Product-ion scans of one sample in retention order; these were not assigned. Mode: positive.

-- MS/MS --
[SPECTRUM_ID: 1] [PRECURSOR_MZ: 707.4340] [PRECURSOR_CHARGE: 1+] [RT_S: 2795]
peak_mz  INTENSITY
690.6439  0.132
689.7605  0.434
689.0426  0.113
666.2150  0.054
663.6195  0.082
662.7285  0.133
652.3657  0.057
643.5305  0.096
631.4672  0.073
534.4607  0.059
483.3893  0.147
451.3463  0.055
439.3417  0.055
389.8506  0.078
367.1725  0.072
186.0477  0.173
185.0288  0.455
184.0496  1.000

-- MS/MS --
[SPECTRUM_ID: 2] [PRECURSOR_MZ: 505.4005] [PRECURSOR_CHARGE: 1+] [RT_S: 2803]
peak_mz  INTENSITY
496.9984  0.285
489.1031  0.169
488.4513  0.073
487.3520  1.000
450.3072  0.099
448.3492  0.108
405.1906  0.096
397.2841  0.060
395.0613  0.090
359.0746  0.029
282.0976  0.053
280.9628  0.256
229.2463  0.082
153.0628  0.043
146.9785  0.053
135.0607  0.068

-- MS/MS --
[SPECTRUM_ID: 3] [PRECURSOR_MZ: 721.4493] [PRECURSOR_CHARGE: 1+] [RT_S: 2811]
peak_mz  INTENSITY
712.8065  0.056
705.5690  0.035
704.6527  0.039
703.8501  0.094
690.7926  0.022
663.6908  0.075
661.7588  0.029
623.4912  0.054
536.6137  0.258
362.2199  0.023
295.3104  0.023
185.9850  0.030
184.9895  0.155
184.0011  1.000

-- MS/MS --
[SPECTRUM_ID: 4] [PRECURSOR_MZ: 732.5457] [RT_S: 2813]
peak_mz  INTENSITY
677.4813  0.022
675.4462  0.025
674.4570  0.041
673.4498  0.023
672.5226  0.024
185.9630  0.035
185.1146  0.218
184.0085  1.000

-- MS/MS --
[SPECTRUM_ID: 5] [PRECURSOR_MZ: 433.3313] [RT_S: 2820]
peak_mz  INTENSITY
322.9162  0.037
320.9178  0.052
212.9467  0.037
210.9496  0.320
208.9529  0.228
149.0231  0.045
98.9842  1.000

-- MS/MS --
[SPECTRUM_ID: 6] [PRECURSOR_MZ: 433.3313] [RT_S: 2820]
peak_mz  INTENSITY
416.3794  0.039
415.3346  0.039
324.0096  0.027
322.8768  0.750
321.8206  0.054
320.9004  1.000
318.9203  0.148
289.2270  0.106
275.1371  0.096
210.9591  0.092
208.9647  0.069
141.1421  0.044
127.0671  0.033
99.0190  0.027

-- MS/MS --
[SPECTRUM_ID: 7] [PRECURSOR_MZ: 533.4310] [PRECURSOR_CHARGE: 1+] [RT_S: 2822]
peak_mz  INTENSITY
516.4923  0.532
515.4901  1.000
509.3144  0.086
505.7046  0.100
492.2646  0.086
491.2584  0.129
477.3239  0.110
475.2898  0.430
473.4492  0.267
461.5168  0.124
459.4963  0.124
457.1952  0.089
451.0028  0.125
442.3381  0.191
431.5055  0.210
383.2024  0.087
359.4252  0.087
347.2437  0.182

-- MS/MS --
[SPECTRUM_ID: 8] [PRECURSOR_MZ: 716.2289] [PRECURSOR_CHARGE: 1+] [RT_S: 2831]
peak_mz  INTENSITY
699.1304  0.226
697.7290  0.329
671.6257  0.181
656.5583  1.000
655.7041  0.162
603.4974  0.116
602.8906  0.124
579.7579  0.313
533.5316  0.195
532.5309  0.181
478.2103  0.204
458.5598  0.167
431.1581  0.242
421.4957  0.490
393.2555  0.251
351.1919  0.153
184.9289  0.121
184.0866  0.588

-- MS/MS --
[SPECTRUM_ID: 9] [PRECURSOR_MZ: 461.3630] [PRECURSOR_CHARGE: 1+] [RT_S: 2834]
peak_mz  INTENSITY
461.3608  0.026
452.4812  0.021
321.2734  0.240
307.2720  0.254
303.1463  0.746
302.1673  0.067
289.0590  1.000
155.1312  0.484
148.9530  0.099
141.0854  0.432
112.9966  0.052
99.1160  0.182
85.1045  0.125
83.0909  0.024

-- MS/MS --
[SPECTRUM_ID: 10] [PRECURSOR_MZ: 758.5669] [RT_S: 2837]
peak_mz  INTENSITY
740.8350  0.028
699.5574  0.142
617.6614  0.136
503.3070  0.080
429.0879  0.039
281.0016  0.078
186.0912  0.043
185.0198  0.121
184.0038  1.000

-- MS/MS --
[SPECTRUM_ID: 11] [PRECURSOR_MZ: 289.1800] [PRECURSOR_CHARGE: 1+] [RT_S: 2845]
peak_mz  INTENSITY
276.9078  0.040
272.1324  0.059
271.2498  1.000
253.1312  0.236
247.3122  0.158
244.9301  0.056
243.1724  0.240
232.1381  0.073
229.0832  0.188
228.1930  0.143
225.0712  0.049
207.2031  0.112
203.1948  0.093
200.0656  0.042
185.0890  0.058
179.0958  0.058
121.1638  0.050
106.0490  0.097

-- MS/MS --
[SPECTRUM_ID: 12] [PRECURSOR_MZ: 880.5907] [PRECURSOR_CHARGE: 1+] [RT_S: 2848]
peak_mz  INTENSITY
872.2510  0.046
863.5385  0.114
862.5215  0.087
836.4222  0.055
822.9518  0.056
821.7778  1.000
820.6276  0.083
794.4475  0.045
793.6129  0.752
779.9076  0.087
778.5500  0.072
710.6140  0.083
705.5575  0.044
676.4531  0.056
509.4066  0.085
502.4448  0.082
476.3552  0.117
468.4411  0.065

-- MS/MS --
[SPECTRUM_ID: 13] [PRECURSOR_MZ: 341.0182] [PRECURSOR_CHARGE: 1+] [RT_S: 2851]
peak_mz  INTENSITY
341.0177  1.000
324.9864  0.366
91.0575  0.010

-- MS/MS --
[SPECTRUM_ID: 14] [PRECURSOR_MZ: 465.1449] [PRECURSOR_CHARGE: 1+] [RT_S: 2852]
peak_mz  INTENSITY
432.0847  0.340
362.0261  1.000
361.0261  0.437
360.0280  0.209
359.0204  0.057
348.8067  0.050
344.0160  0.479
343.0118  0.382
342.0119  0.158
341.0099  0.105
326.9584  0.061
324.9793  0.061
269.0107  0.044
190.1112  0.057
151.0415  0.093
149.0446  0.202
141.8422  0.047

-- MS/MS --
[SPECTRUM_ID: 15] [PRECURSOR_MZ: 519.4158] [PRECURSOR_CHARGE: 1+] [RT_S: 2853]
peak_mz  INTENSITY
510.8966  0.272
503.1989  0.153
502.4771  0.174
501.4722  1.000
491.8139  0.129
474.3681  0.171
461.3369  0.443
460.3882  0.243
459.4963  0.349
443.2527  0.202
433.9053  0.135
419.9074  0.201
407.3864  0.203
401.2708  0.191
379.2867  0.160
295.2264  0.105
285.8020  0.118
269.0800  0.159

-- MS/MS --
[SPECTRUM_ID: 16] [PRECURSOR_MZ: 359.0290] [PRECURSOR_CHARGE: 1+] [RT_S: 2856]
peak_mz  INTENSITY
353.1168  0.096
342.2710  0.285
341.4104  1.000
340.2546  0.105
303.1811  0.273
300.1466  0.209
297.3452  0.308
287.0606  0.176
282.1839  0.253
195.2076  0.106
151.1383  0.240
136.0796  0.132

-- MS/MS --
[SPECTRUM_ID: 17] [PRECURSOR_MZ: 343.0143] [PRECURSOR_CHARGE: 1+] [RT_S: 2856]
peak_mz  INTENSITY
328.0568  0.100
326.9592  1.000
325.8168  0.145
249.1869  0.035
243.1314  0.089
241.1557  0.045
209.0761  0.048
183.0893  0.022
131.0556  0.035

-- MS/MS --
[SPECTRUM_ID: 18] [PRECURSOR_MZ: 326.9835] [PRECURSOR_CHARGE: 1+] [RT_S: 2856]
peak_mz  INTENSITY
326.9845  1.000
324.9709  0.005
311.9599  0.009
310.9631  0.007

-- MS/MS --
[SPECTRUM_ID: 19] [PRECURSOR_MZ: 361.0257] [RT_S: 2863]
peak_mz  INTENSITY
344.2871  0.230
343.2736  1.000
342.2964  0.567
333.3749  0.232
324.9804  0.383
319.9478  0.069
319.3364  0.085
317.1918  0.179
303.8656  0.170
299.2649  0.104
275.0487  0.084
260.0935  0.135
259.1705  0.108
258.2013  0.082
251.1959  0.135
243.0712  0.088
194.2083  0.070
151.0397  0.108

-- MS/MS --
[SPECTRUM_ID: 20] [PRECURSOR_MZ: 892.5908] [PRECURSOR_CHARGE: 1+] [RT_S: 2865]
peak_mz  INTENSITY
884.6553  0.323
875.7559  0.827
874.5233  1.000
833.5067  0.742
816.5623  0.222
807.7106  0.285
805.5747  0.293
782.6128  0.319
779.0714  0.214
754.7306  0.232
748.2889  0.235
743.2523  0.414
712.9473  0.241
709.5583  0.352
638.4310  0.451
612.0449  0.223
560.7950  0.305
287.0115  0.946

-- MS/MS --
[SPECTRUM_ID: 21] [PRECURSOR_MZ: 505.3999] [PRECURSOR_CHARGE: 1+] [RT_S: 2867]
peak_mz  INTENSITY
497.3901  0.122
496.6914  0.478
488.4678  0.506
487.5222  1.000
473.2248  0.161
469.3578  0.130
463.2380  0.154
447.3924  0.275
444.5113  0.142
417.1027  0.110
416.1433  0.112
411.1693  0.217
409.7394  0.273
387.0870  0.129
344.8631  0.139
266.3294  0.141
250.2543  0.213
234.0165  0.153

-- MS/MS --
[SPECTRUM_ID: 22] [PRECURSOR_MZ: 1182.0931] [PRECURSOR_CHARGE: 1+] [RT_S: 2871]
peak_mz  INTENSITY
1166.9232  0.419
1165.1116  0.906
1143.8384  0.158
1138.8516  1.000
1133.4515  0.410
1123.5012  0.588
1119.7544  0.228
1100.1453  0.851
1081.9825  0.338
949.6831  0.288
914.2413  0.316
908.7150  0.385
906.6608  0.484
736.6322  0.182
721.5712  0.373
700.8812  0.312
660.2928  0.190
369.4517  0.303

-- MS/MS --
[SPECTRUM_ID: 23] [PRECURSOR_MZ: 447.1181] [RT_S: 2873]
peak_mz  INTENSITY
431.0857  0.187
429.0862  0.060
361.0261  1.000
360.0274  0.145
359.0279  0.207
357.0705  0.039
343.0147  0.571
341.0144  0.123
326.9859  0.046
319.8058  0.039
252.9747  0.042
227.0395  0.057
225.0439  0.044
220.7712  0.037
167.0549  0.092
151.0407  0.084
149.0448  0.291
149.0231  0.321

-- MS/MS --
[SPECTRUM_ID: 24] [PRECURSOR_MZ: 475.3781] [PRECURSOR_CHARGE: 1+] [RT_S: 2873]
peak_mz  INTENSITY
458.3052  0.045
457.4367  0.056
419.3159  0.072
335.2654  0.424
321.1440  0.340
317.1870  0.579
307.1454  0.471
303.1194  0.631
289.0905  1.000
275.3013  0.028
169.1032  0.365
167.0200  0.055
155.1584  0.491
148.9732  0.082
141.0689  0.828
113.1052  0.272
99.0517  0.294
83.0835  0.094

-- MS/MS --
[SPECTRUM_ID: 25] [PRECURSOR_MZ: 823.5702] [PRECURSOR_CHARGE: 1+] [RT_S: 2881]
peak_mz  INTENSITY
817.3306  1.000
805.8010  0.920
804.6710  0.194
767.5322  0.563
764.4613  0.544
736.7672  0.194
735.6619  0.420
723.4589  0.334
640.5089  0.215
639.5981  0.435
638.3875  0.375
587.2878  0.244
585.3434  0.290
539.5089  0.462
538.3380  0.186
493.3574  0.210
268.1852  0.395
184.0488  0.215

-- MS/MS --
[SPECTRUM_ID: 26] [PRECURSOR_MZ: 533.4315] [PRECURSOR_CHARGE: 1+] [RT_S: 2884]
peak_mz  INTENSITY
533.4388  1.000
525.0656  0.154
516.3901  0.397
515.5105  0.322
501.4359  0.050
497.5272  0.066
477.3441  0.055
473.2258  0.149
472.4977  0.053
457.3628  0.053
434.0132  0.115
425.3808  0.055
417.3412  0.049
397.3032  0.056
393.2832  0.079
305.1928  0.053
269.3065  0.046
151.0305  0.063

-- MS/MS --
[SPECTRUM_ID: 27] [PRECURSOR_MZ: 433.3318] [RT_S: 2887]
peak_mz  INTENSITY
415.3889  0.029
345.0125  0.271
344.0909  0.071
343.0345  0.115
323.8436  0.051
322.8917  0.805
321.8794  0.074
320.9202  1.000
318.9871  0.127
210.8451  0.123
208.9553  0.038
127.1561  0.022

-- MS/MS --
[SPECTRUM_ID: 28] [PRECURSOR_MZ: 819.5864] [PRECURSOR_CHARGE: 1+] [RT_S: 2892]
peak_mz  INTENSITY
819.5968  1.000
801.5253  0.081
784.7084  0.047
761.5959  0.039
760.5758  0.228
759.5112  0.117
756.5997  0.064
755.6980  0.076
743.4573  0.061
667.3552  0.052
636.5507  0.331
518.3712  0.091
490.3410  0.046
474.3611  0.044
335.1006  0.072
239.0807  0.038
198.8861  0.064
184.0911  0.153

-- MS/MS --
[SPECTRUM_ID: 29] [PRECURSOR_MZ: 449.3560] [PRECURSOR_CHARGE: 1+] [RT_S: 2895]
peak_mz  INTENSITY
432.8179  0.372
325.2499  0.498
317.1351  0.445
291.1760  0.600
221.0273  0.654
170.1811  1.000
109.0820  0.256

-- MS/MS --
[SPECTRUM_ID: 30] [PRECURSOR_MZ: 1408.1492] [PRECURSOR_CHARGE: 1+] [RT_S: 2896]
peak_mz  INTENSITY
888.7394  0.264
887.6931  0.750
886.7032  0.445
718.6423  0.045
717.6792  0.025
705.6233  0.305
704.6286  1.000
703.6229  0.727
685.6411  0.025

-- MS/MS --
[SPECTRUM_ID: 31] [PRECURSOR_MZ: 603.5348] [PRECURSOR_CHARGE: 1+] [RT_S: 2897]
peak_mz  INTENSITY
603.5411  1.000
585.5894  0.013
529.5704  0.074
511.5954  0.016
341.4137  0.232
339.1584  0.017
321.3349  0.079
319.3284  0.049
313.2407  0.025
267.2526  0.015
265.2293  0.250
263.2093  0.021
247.1949  0.052
245.3113  0.022
177.1945  0.016
165.1490  0.012
163.2021  0.014
135.1159  0.022

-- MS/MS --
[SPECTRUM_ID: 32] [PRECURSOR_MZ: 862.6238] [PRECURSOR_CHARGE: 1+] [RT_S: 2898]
peak_mz  INTENSITY
844.6992  1.000
820.1869  0.090
816.7013  0.132
808.9048  0.074
806.6060  0.308
803.4272  0.309
786.5391  0.206
725.6227  0.120
724.2920  0.085
700.8992  0.110
677.6553  0.129
622.4626  0.126
605.5460  0.109
584.5706  0.152
538.6072  0.078
525.3236  0.249
520.6423  0.270
233.1912  0.125

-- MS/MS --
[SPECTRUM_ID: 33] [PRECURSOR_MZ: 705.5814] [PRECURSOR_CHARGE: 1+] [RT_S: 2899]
peak_mz  INTENSITY
186.0776  0.118
185.0768  0.263
184.0732  1.000
124.9998  0.027

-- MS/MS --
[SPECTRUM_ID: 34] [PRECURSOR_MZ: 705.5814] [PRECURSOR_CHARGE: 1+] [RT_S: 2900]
peak_mz  INTENSITY
687.6539  0.189
186.0344  0.140
185.0234  0.330
184.0496  1.000

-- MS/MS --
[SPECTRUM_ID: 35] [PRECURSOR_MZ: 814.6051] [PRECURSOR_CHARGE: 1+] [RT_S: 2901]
peak_mz  INTENSITY
805.6239  0.432
796.9050  0.444
796.1251  0.350
772.2731  0.148
755.6976  0.704
754.6943  0.319
736.9564  0.192
716.6495  0.581
666.6842  0.263
653.7205  0.386
631.4613  0.502
627.7290  0.144
560.4227  0.214
520.6241  0.190
509.5881  0.182
289.8276  0.143
239.2925  0.175
184.0308  1.000

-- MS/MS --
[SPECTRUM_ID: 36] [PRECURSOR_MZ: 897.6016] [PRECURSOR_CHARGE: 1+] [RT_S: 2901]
peak_mz  INTENSITY
881.7756  0.172
879.7430  0.589
870.8507  0.206
839.9733  0.131
838.6249  0.306
821.8544  0.188
815.6914  0.188
813.5382  0.254
808.8528  0.167
799.8406  0.205
767.5477  0.164
765.7310  0.225
637.6877  1.000
636.7118  0.253
615.7877  0.157
473.0152  0.254
454.3604  0.173
283.0321  0.208

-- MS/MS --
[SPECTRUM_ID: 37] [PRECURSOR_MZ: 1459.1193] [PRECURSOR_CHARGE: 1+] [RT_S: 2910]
peak_mz  INTENSITY
1400.0446  0.035
939.6821  1.000
770.7101  0.094
756.6379  0.734
754.8068  0.034
717.5009  0.020
704.6310  0.025
703.5907  0.522

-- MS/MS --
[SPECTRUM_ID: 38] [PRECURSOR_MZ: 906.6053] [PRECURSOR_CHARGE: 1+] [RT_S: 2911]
peak_mz  INTENSITY
890.1138  0.176
848.3336  1.000
847.1455  0.360
837.7589  0.079
734.5507  0.170
724.5233  0.404
624.1292  0.245
560.7510  0.119
539.2126  0.147
460.3106  0.244
429.0898  0.130
388.0663  0.159
387.1989  0.107
386.3106  0.121
328.9673  0.093
286.9493  0.090
267.2449  0.106
250.9717  0.118

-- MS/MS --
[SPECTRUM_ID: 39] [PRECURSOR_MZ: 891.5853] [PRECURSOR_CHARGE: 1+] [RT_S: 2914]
peak_mz  INTENSITY
873.8760  1.000
873.2660  0.510
859.5239  0.201
856.3983  0.140
853.7357  0.194
849.3688  0.180
839.0002  0.159
835.6512  0.825
832.5325  0.237
809.7455  0.168
775.6937  0.170
765.6125  0.313
665.4528  0.264
631.7002  0.877
629.8002  0.143
561.7111  0.141
525.1550  0.296
408.2910  0.149

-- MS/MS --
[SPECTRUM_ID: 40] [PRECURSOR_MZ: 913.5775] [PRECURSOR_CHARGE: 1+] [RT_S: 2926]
peak_mz  INTENSITY
832.5212  0.029
777.3688  0.030
671.5574  0.029
653.5410  0.124
631.5560  0.156
630.5441  0.031
467.3576  0.027
369.2782  0.174
341.3041  0.211
313.2529  0.089
295.2416  0.041
285.0222  0.156
284.0218  0.317
283.0184  1.000
264.7614  0.030
203.0497  0.028
185.0766  0.030
184.0727  0.310

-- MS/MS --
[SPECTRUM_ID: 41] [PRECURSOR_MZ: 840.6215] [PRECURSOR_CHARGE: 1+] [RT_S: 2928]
peak_mz  INTENSITY
840.6152  1.000
831.5778  0.112
823.7230  0.849
822.6937  0.436
808.6576  0.209
796.7881  0.131
792.9532  0.160
781.5327  0.700
766.5330  0.275
754.5881  0.126
753.5994  0.158
742.7244  0.112
698.5286  0.128
655.7366  0.638
653.6271  0.144
580.4402  0.130
498.2849  0.131
184.0661  0.582

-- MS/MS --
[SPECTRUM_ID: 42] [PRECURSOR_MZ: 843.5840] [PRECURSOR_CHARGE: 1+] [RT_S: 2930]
peak_mz  INTENSITY
841.5660  0.134
834.6393  0.194
826.6219  0.149
825.7880  1.000
787.4834  0.170
784.5645  0.164
783.6346  0.289
761.8955  0.194
741.8942  0.806
675.7589  0.312
660.4839  0.265
641.6498  0.357
503.2451  0.461
393.0296  0.134
307.0280  0.182
305.3799  0.155
245.1380  0.168
183.9854  0.175

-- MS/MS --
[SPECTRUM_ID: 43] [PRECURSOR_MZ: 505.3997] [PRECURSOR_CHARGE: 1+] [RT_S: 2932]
peak_mz  INTENSITY
497.0214  0.373
496.3347  0.398
489.1502  0.222
488.4064  1.000
487.5266  0.905
477.7378  0.220
458.3795  0.062
429.4066  0.144
415.1021  0.349
412.4679  0.074
323.3611  0.090
318.3722  0.128
313.1220  0.130
305.2233  0.068
280.7926  0.132
229.1214  0.126
191.0706  0.322
151.1703  0.127

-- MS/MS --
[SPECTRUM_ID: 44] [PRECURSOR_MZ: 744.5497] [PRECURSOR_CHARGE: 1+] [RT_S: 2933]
peak_mz  INTENSITY
727.4901  0.083
725.5673  0.087
686.6718  0.097
684.6431  0.061
655.9268  0.035
621.4578  0.056
620.5986  0.069
619.5395  0.062
609.1163  0.135
605.5510  0.033
575.6031  0.039
561.6802  0.037
494.5064  0.031
485.4254  0.108
479.4194  0.038
357.7772  0.057
185.0233  0.035
184.0542  1.000

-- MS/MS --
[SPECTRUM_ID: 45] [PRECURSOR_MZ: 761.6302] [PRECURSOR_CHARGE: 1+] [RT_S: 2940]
peak_mz  INTENSITY
743.7190  0.051
703.6401  0.034
663.6132  0.126
620.6589  0.023
576.6429  0.072
442.4240  0.038
441.3295  0.031
185.0029  0.148
184.0174  1.000

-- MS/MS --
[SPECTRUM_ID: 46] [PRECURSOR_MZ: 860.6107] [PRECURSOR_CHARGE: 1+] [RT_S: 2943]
peak_mz  INTENSITY
283.0154  0.021
262.0497  0.028
207.9981  0.119
186.0776  0.048
185.0767  0.158
184.0730  1.000
120.9664  0.030

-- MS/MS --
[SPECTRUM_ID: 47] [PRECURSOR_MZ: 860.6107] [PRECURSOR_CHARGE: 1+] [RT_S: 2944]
peak_mz  INTENSITY
843.3942  0.271
842.5896  0.379
824.4412  0.294
817.4189  0.240
801.6237  0.881
800.7775  0.417
778.7959  0.467
773.5679  0.579
741.1569  0.220
737.1206  0.205
675.6101  1.000
653.6003  0.416
603.5435  0.274
578.5072  0.169
525.2531  0.146
186.0069  0.276
185.0602  0.236
184.0364  0.497

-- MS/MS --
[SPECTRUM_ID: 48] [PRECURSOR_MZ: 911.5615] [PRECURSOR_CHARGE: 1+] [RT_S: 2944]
peak_mz  INTENSITY
669.6274  0.056
651.5894  1.000
629.6271  0.183
283.0067  0.422

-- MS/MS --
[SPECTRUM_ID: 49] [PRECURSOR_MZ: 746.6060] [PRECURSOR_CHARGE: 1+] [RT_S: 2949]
peak_mz  INTENSITY
729.7010  0.022
728.5219  0.026
705.5844  0.025
703.7505  0.029
650.9695  0.029
649.7439  0.075
622.6975  0.025
487.9065  0.022
463.4127  0.040
449.3056  0.022
185.1076  0.140
184.0028  1.000

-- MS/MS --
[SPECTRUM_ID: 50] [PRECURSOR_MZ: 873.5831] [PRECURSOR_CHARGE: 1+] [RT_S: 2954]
peak_mz  INTENSITY
858.0536  0.103
855.2637  0.124
818.7537  0.076
814.7845  0.112
797.5491  0.087
787.4806  0.130
786.5758  0.591
775.6721  0.128
753.5974  0.091
727.8760  0.070
726.0583  0.093
688.5640  0.130
613.5281  0.351
591.6492  1.000
590.4608  0.215
589.5662  0.338
283.8665  0.074
283.0701  0.542

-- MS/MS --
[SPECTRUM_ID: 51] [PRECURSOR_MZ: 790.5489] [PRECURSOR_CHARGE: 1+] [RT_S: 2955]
peak_mz  INTENSITY
773.4890  0.037
772.6665  0.464
731.5344  0.139
692.5527  0.192
649.6121  0.226
605.5974  1.000
604.6182  0.178
603.6149  0.100
184.0035  0.207

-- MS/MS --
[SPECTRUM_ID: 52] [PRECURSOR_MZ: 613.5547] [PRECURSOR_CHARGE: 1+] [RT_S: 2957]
peak_mz  INTENSITY
613.5579  1.000
595.8663  0.039
557.5355  0.027
423.3940  0.024
381.4006  0.037
343.2617  0.023
327.3451  0.027
309.3028  0.061
291.3381  0.029
287.2172  0.067
271.3306  0.031
269.1849  0.326
203.2153  0.089
201.1171  0.027
187.2144  0.026
185.0609  0.030
171.1491  0.036
149.1211  0.023

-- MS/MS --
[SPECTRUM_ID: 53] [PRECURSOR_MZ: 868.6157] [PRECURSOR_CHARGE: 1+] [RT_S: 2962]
peak_mz  INTENSITY
859.6368  0.222
850.8318  0.289
850.2147  0.414
809.6356  1.000
783.7314  0.503
770.5088  0.228
752.6395  0.167
727.7026  0.267
708.9673  0.187
685.6029  0.899
684.9081  0.209
683.6259  0.688
682.5077  0.175
661.6772  0.426
603.7145  0.331
586.1958  0.225
584.2253  0.176
208.0303  0.309

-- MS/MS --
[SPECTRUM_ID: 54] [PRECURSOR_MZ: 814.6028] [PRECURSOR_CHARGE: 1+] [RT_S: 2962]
peak_mz  INTENSITY
796.9701  0.974
771.7482  0.177
755.3510  0.480
729.6925  0.243
714.6287  0.130
702.7494  0.116
690.2810  0.154
636.4924  0.145
631.5202  0.442
582.5537  0.189
554.8623  0.357
532.5348  0.155
530.3013  0.302
504.3802  0.140
502.7003  0.153
488.3166  0.211
185.1248  0.117
184.1038  1.000

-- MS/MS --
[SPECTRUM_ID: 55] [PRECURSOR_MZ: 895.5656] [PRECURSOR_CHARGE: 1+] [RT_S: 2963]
peak_mz  INTENSITY
715.6139  0.022
653.6132  0.143
635.5911  0.746
613.6398  1.000
429.2960  0.024
282.9787  0.370

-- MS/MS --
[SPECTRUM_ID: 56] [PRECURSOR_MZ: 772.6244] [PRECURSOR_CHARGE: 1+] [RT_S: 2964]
peak_mz  INTENSITY
767.3018  0.029
759.3995  0.079
754.7538  0.077
743.0859  0.042
716.2986  0.040
694.5895  0.052
578.2250  0.028
184.0318  1.000

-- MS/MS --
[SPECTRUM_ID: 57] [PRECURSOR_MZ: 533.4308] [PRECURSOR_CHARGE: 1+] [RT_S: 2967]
peak_mz  INTENSITY
515.3739  1.000
514.1566  0.201
503.3584  0.136
498.3810  0.526
492.2397  0.551
473.5245  0.360
416.1194  0.205
412.0500  0.265
407.3970  0.249
405.1675  0.108
341.2122  0.410
235.1734  0.261
221.1698  0.135

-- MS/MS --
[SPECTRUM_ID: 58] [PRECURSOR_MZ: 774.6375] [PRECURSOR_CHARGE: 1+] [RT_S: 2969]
peak_mz  INTENSITY
771.1434  0.126
769.9941  0.052
759.2699  0.093
757.5498  0.119
756.7263  0.651
746.5341  0.144
732.7434  0.183
731.8383  0.233
730.6317  0.099
716.6919  0.200
694.6448  0.108
687.1136  0.223
676.5165  0.189
587.4843  0.167
506.3120  0.096
478.3175  0.071
390.4424  0.079
184.0515  1.000

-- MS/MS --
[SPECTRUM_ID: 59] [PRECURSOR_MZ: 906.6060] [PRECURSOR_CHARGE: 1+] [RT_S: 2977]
peak_mz  INTENSITY
888.5808  0.559
870.8854  0.081
863.6547  0.107
848.7166  0.196
847.8175  1.000
846.5389  0.152
843.3696  0.083
820.0570  0.087
810.5260  0.091
805.5753  0.133
775.7960  0.083
728.6996  0.089
723.6812  0.075
678.2380  0.069
646.8503  0.096
603.6256  0.066
387.1643  0.081
355.1546  0.100

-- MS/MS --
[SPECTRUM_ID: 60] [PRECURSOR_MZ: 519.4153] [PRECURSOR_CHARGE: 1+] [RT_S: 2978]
peak_mz  INTENSITY
503.3042  0.230
501.8131  0.404
501.1965  1.000
487.2873  0.197
483.4733  0.214
475.0516  0.361
413.3346  0.483
363.0664  0.184
359.1090  0.280
349.2649  0.302
281.0544  0.377
271.2385  0.344

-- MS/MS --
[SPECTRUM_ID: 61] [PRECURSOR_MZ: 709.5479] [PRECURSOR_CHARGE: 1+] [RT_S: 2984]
peak_mz  INTENSITY
187.0810  0.047
186.0774  0.296
185.0767  0.355
184.0730  1.000

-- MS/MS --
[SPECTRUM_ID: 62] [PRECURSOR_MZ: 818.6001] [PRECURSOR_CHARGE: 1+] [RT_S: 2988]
peak_mz  INTENSITY
818.5906  1.000
790.4969  0.128
759.5574  0.237
731.8618  0.122
720.5461  0.080
704.7368  0.092
702.5518  0.116
693.5513  0.072
635.4741  0.366
627.6605  0.078
561.6049  0.216
521.2970  0.084
487.1656  0.097
405.1265  0.079
400.4773  0.107
258.0740  0.349
249.0348  0.084
184.0259  0.416

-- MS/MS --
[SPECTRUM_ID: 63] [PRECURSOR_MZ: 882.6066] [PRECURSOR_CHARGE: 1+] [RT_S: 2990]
peak_mz  INTENSITY
867.0594  0.410
864.9203  1.000
863.7343  0.235
846.5771  0.359
838.1732  0.309
823.9816  0.158
795.7354  0.351
599.6056  0.450
576.2485  0.380
567.5544  0.324
564.4783  0.821
558.6221  0.086
420.4574  0.421
360.1244  0.479
309.3544  0.351

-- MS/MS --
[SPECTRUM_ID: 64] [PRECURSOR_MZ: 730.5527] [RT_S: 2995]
peak_mz  INTENSITY
722.8496  0.039
671.7946  0.089
670.5602  1.000
669.8221  0.281
546.7881  0.099
545.9057  0.065
524.4387  0.032
513.3160  0.057
447.2328  0.027
184.0911  0.340

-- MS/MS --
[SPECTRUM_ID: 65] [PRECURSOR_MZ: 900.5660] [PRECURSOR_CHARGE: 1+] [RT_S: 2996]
peak_mz  INTENSITY
640.5380  0.084
618.5526  0.129
519.0975  0.030
495.9231  0.024
433.1192  0.025
419.0494  0.024
364.9950  0.029
342.3087  0.064
341.3057  0.052
334.7540  0.028
284.0227  0.153
283.0185  1.000
265.0062  0.049
259.9847  0.028
220.8863  0.024
184.0729  0.866
152.0170  0.023
124.9999  0.030

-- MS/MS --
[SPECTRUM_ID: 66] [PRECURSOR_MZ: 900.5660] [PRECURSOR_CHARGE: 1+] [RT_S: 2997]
peak_mz  INTENSITY
897.6855  0.030
883.7571  0.066
882.8339  0.159
881.8154  0.033
842.6194  0.033
841.7502  0.057
840.7524  0.030
803.7073  0.034
729.3523  0.031
715.4526  0.034
658.6713  0.078
640.5767  1.000
639.6416  0.159
618.6489  0.224
617.7759  0.077
283.9933  0.061
282.9698  0.448
183.9742  0.043

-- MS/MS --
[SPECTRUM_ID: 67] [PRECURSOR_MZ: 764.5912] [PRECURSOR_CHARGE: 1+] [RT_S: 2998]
peak_mz  INTENSITY
666.4589  0.553
623.5026  0.178
339.2892  0.124
337.2756  0.041
326.1612  0.044
325.1595  0.044
283.2631  0.029
227.2000  0.026
184.0730  1.000
121.1009  0.033
119.0864  0.022
109.1015  0.020
95.0861  0.027
91.0541  0.029

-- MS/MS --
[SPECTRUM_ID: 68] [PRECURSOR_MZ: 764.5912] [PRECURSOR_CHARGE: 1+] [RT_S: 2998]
peak_mz  INTENSITY
706.5637  0.654
666.5338  0.401
623.5630  1.000
579.6146  0.100
184.0214  0.061

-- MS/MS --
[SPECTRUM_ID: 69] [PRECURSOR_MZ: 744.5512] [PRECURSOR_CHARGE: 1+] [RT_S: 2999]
peak_mz  INTENSITY
686.5173  0.114
685.5172  0.072
185.0377  0.052
184.0067  1.000

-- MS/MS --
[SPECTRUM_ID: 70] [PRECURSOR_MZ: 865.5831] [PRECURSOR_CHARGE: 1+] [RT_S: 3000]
peak_mz  INTENSITY
857.1912  0.320
848.7465  1.000
847.5922  0.225
823.9464  0.238
808.0035  0.173
806.7693  0.474
752.4718  0.279
664.4958  0.141
602.9561  0.255
602.1729  0.341
588.2953  0.509
582.3350  0.544
544.3444  0.208
483.0599  0.170
430.2570  0.187
374.2445  0.305
260.0147  0.166
255.1443  0.159

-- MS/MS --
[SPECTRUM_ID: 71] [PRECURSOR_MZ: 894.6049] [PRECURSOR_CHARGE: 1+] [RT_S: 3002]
peak_mz  INTENSITY
881.8135  0.364
876.6257  1.000
865.2877  0.418
836.6318  0.627
835.6935  0.300
834.7850  0.715
833.9956  0.817
812.7810  0.302
809.6896  0.543
807.6293  0.399
755.6143  0.247
711.5332  0.608
695.4639  0.225
689.6152  0.440
682.7894  0.384
664.7565  0.268
535.1373  0.345
389.4505  0.234

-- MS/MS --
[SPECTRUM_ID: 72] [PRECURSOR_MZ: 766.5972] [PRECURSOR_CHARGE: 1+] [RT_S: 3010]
peak_mz  INTENSITY
749.6226  0.043
748.6823  0.035
707.5555  0.113
668.5127  0.306
625.6625  0.084
583.5453  0.029
183.9779  1.000

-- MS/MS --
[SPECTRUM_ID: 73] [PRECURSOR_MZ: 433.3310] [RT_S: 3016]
peak_mz  INTENSITY
405.4054  0.106
377.1578  0.329
375.2015  0.143
373.2173  0.114
344.2951  0.256
342.8544  0.301
324.0280  0.326
322.8996  1.000
320.9209  0.174
318.8875  0.404
307.2981  0.326
289.1605  0.185
275.0292  0.279
251.9473  0.094
208.9742  0.860
195.1553  0.158
127.1321  0.198

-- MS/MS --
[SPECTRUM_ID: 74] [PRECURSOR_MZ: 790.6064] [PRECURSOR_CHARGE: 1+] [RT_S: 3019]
peak_mz  INTENSITY
773.7977  0.135
772.8506  0.240
748.7019  0.070
747.8657  0.114
731.7501  0.383
730.9651  0.074
692.5968  0.711
649.4789  0.407
648.4518  0.054
628.9210  0.089
612.6826  0.060
610.6805  0.206
605.5752  1.000
604.5096  0.049
522.3682  0.079
441.2143  0.063
186.1250  0.061
184.1578  0.731

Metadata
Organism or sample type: Homo sapiens
MS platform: LTQ Orbitrap Velos
Run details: method: lipidomics LC-MS/MS, positive mode, C18 column, LTQ Orbitrap Velos; time: 48 h; extract: MPLEx chloroform/methanol, organic phase (lipids); material: cultured lung cells, lipid extract; strain: Calu-3; treatment: pandemic H1N1 influenza virus (Cal04)
Data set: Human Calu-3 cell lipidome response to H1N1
